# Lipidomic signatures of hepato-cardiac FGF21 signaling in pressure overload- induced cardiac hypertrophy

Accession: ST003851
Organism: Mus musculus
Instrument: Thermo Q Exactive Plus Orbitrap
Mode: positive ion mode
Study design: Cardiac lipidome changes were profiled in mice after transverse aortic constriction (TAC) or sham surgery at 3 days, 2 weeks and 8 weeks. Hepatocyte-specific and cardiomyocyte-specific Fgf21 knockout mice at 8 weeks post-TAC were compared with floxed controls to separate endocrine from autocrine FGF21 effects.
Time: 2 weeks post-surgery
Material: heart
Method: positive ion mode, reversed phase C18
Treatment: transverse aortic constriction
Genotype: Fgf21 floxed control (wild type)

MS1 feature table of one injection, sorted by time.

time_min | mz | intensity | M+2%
18.99 | 275.1097 | 6.8e4 | -
19.00 | 262.2487 | 6.5e5 | -
19.00 | 273.2282 | 3.9e5 | -
19.00 | 242.2588 | 2.8e5 | -
19.00 | 267.2277 | 1.9e5 | -
19.00 | 295.9563 | 1.4e5 | -
19.00 | 261.1307 | 1.2e5 | -
19.00 | 345.8974 | 1.1e5 | -
19.00 | 279.2918 | 9.1e4 | -
19.00 | 268.2744 | 8.8e4 | -
19.00 | 195.1211 | 7.1e4 | -
19.04 | 184.1809 | 1.7e6 | -
19.04 | 202.1918 | 1.2e6 | -
19.04 | 231.2178 | 1.1e6 | -
19.04 | 261.2283 | 7.8e5 | -
19.04 | 216.9228 | 2.9e5 | -
19.04 | 213.2073 | 2.5e5 | -
19.04 | 243.9416 | 2.1e5 | -
19.04 | 217.2022 | 2.0e5 | -
19.04 | 264.9281 | 2.0e5 | -
19.04 | 198.9567 | 1.8e5 | -
19.04 | 197.1763 | 1.7e5 | -
19.04 | 160.1808 | 1.7e5 | -
19.04 | 204.2200 | 1.4e5 | -
19.04 | 219.2179 | 1.3e5 | -
19.04 | 488.8729 | 1.2e5 | -
19.04 | 265.1445 | 1.1e5 | -
19.04 | 352.8975 | 1.1e5 | -
19.04 | 162.1601 | 1.0e5 | -
19.04 | 379.9165 | 8.1e4 | -
19.04 | 157.1336 | 8.0e4 | -
19.04 | 267.1429 | 7.5e4 | -
19.05 | 430.9141 | 1.0e6 | -
19.05 | 362.9262 | 8.1e5 | -
19.05 | 498.9017 | 6.4e5 | -
19.05 | 566.8896 | 5.9e5 | -
19.05 | 702.8645 | 4.4e5 | -
19.05 | 634.8771 | 4.0e5 | -
19.05 | 158.9641 | 3.0e5 | -
19.05 | 164.1282 | 3.0e5 | -
19.05 | 770.8520 | 2.8e5 | -
19.05 | 174.1602 | 2.5e5 | -
19.05 | 208.0870 | 2.3e5 | -
19.05 | 157.1085 | 2.1e5 | -
19.05 | 838.8396 | 1.9e5 | -
19.05 | 242.9254 | 1.8e5 | -
19.05 | 294.9388 | 1.7e5 | -
19.05 | 420.8852 | 1.4e5 | -
19.05 | 556.8609 | 1.2e5 | -
19.05 | 210.0852 | 1.2e5 | -
19.05 | 447.9042 | 1.1e5 | -
19.05 | 540.8903 | 1.1e5 | -
19.05 | 378.9003 | 1.1e5 | -
19.05 | 446.8880 | 1.1e5 | -
19.05 | 624.8486 | 1.1e5 | -
19.05 | 906.8270 | 1.1e5 | -
19.05 | 692.8355 | 8.9e4 | -
19.05 | 583.8796 | 8.7e4 | -
19.05 | 582.8634 | 8.5e4 | -
19.05 | 515.8921 | 8.5e4 | -
19.05 | 514.8759 | 8.0e4 | -
19.05 | 974.8144 | 7.4e4 | -
19.05 | 760.8233 | 6.9e4 | -
19.05 | 651.8672 | 6.9e4 | -
19.07 | 608.8778 | 1.7e5 | -
19.07 | 179.0353 | 9.3e4 | -
19.15 | 172.0944 | 1.7e5 | -
19.16 | 335.1630 | 3.1e5 | -
19.16 | 321.1475 | 2.6e5 | -
19.16 | 349.1788 | 1.6e5 | -
19.17 | 201.0084 | 7.5e4 | -
19.20 | 217.1047 | 2.2e5 | -
19.22 | 513.8432 | 2.6e5 | -
19.22 | 184.9857 | 1.9e5 | -
19.22 | 248.0903 | 1.2e5 | -
19.24 | 379.0137 | 2.0e5 | -
19.32 | 156.0421 | 3.0e5 | -
19.32 | 195.1228 | 1.3e5 | -
19.34 | 453.1675 | 1.0e5 | -
19.51 | 195.1228 | 1.4e5 | -
19.61 | 195.1228 | 1.5e5 | -
19.66 | 195.1228 | 1.4e5 | -
19.92 | 184.9856 | 3.8e5 | -
19.92 | 182.9852 | 1.6e5 | -
19.92 | 186.9809 | 1.6e5 | -
